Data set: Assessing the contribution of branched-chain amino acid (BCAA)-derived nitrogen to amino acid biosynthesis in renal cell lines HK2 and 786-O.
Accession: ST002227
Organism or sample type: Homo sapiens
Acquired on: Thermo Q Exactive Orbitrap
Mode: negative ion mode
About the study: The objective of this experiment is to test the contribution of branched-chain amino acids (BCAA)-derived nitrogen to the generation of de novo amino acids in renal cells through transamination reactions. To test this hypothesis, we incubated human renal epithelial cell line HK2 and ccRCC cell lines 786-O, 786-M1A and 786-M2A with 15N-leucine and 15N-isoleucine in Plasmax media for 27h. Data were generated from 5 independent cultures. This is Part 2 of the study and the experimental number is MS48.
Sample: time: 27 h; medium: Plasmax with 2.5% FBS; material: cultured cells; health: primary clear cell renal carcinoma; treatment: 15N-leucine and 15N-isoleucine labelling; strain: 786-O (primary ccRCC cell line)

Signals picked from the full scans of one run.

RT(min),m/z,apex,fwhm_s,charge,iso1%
4.81,159.066,9.8e4,77,-,-
4.81,334.965,8.6e4,26,-,-
4.86,167.997,2.1e5,21,-,-
4.86,363.059,1.4e5,23,-,-
4.86,231.098,1.1e5,15,-,-
4.88,191.103,1.4e5,18,-,-
4.88,217.108,1.2e5,57,-,-
4.90,221.114,1.6e5,16,-,-
4.90,361.061,1.5e5,21,-,-
4.90,177.088,1.0e5,18,-,-
4.92,137.035,7.3e5,13,-,-
4.92,114.936,3.3e5,21,-,-
4.92,125.900,2.9e5,8,-,-
4.92,160.025,1.5e5,28,-,-
4.92,284.109,1.4e5,19,-,-
4.94,123.902,9.1e5,8,-,-
4.96,76.970,2.6e5,197,-,-
4.96,192.087,1.6e5,19,-,-
4.96,234.098,1.5e5,35,-,-
4.96,204.051,1.3e5,37,-,-
4.96,187.108,9.2e4,29,-,-
4.98,114.936,3.1e5,6,-,-
4.98,303.038,9.6e4,16,-,-
5.03,186.974,9.1e5,25,-,-
5.05,123.902,8.7e5,24,-,-
5.05,190.072,6.3e5,39,1,8
5.05,151.026,6.1e5,23,-,-
5.05,105.936,6.0e5,11,-,-
5.05,215.023,8.9e4,20,-,-
5.07,225.064,5.2e5,20,-,-
5.07,95.980,3.5e5,237,-,-
5.07,325.125,1.1e5,23,-,-
5.07,116.050,9.3e4,20,-,-
5.09,265.056,1.6e5,21,-,-
5.09,285.076,8.9e4,28,-,-
5.11,296.044,1.6e5,34,-,-
5.11,331.028,1.3e5,20,-,-
5.11,173.056,1.2e5,32,-,-
5.13,220.082,3.7e5,37,-,-
5.13,114.936,3.1e5,11,-,-
5.15,125.900,3.1e5,24,-,-
5.15,283.078,1.8e5,31,-,-
5.15,313.931,1.0e5,40,-,-
5.19,194.905,6.7e5,88,-,-
5.19,174.954,2.1e5,35,-,-
5.19,235.953,1.8e5,52,-,-
5.19,164.035,1.2e5,81,-,-
5.19,272.883,1.2e5,67,-,-
5.21,180.033,1.5e5,28,-,-
5.23,105.936,7.1e5,19,-,-
5.23,216.984,6.9e5,25,1,7
5.23,154.947,5.2e5,43,-,-
5.23,116.928,4.9e5,73,-,-
5.23,173.957,2.7e5,44,1,15
5.23,205.832,2.2e5,87,-,-
5.23,252.138,1.5e5,18,-,-
5.23,250.093,1.4e5,32,-,-
5.26,188.100,1.7e5,33,-,-
5.26,195.905,9.6e4,73,-,-
5.28,309.130,1.1e5,34,-,-
5.32,80.917,4.1e5,6,-,-
5.32,96.977,2.4e5,160,-,-
5.32,238.093,2.2e5,16,-,-
5.32,146.966,1.3e5,64,-,-
5.34,169.849,9.9e5,9,-,-
5.34,105.019,7.5e5,27,1,4
5.34,78.919,4.4e5,6,-,-
5.34,228.931,2.5e5,44,-,-
5.34,155.002,1.6e5,24,-,-
5.36,301.088,1.1e5,18,-,-
5.38,272.044,4.4e5,27,-,-
5.38,334.896,1.1e5,32,-,-
5.40,389.056,1.7e5,20,-,-
5.40,188.939,1.2e5,61,-,-
5.40,294.903,9.9e4,37,-,-
5.42,138.019,5.3e5,48,-,-
5.42,249.781,2.2e5,27,-,-
5.42,251.780,1.3e5,25,-,-
5.42,125.900,1.1e5,14,-,-
5.42,301.040,1.0e5,24,-,-
5.42,128.010,9.2e4,21,-,-
5.45,162.960,2.1e5,62,-,-
5.45,391.054,1.6e5,19,-,-
5.45,122.967,1.4e5,71,-,-
5.47,318.019,3.7e5,17,1,10
5.47,393.235,1.0e5,47,-,-
5.49,302.006,3.9e5,27,-,-
5.49,184.967,1.6e5,88,-,-
5.53,332.859,3.4e5,34,1,16
5.53,93.019,1.0e5,54,-,-
5.55,252.884,1.0e6,30,-,-
5.55,300.008,4.3e5,27,-,-
5.55,311.697,9.9e4,15,-,-
5.57,165.894,1.7e5,24,-,-
5.57,255.982,1.3e5,25,-,-
5.57,258.982,1.3e5,17,-,-
5.57,253.883,1.2e5,29,-,-
5.57,180.827,9.2e4,19,-,-
5.59,260.780,2.4e5,20,-,-
5.59,256.784,2.0e5,23,-,-
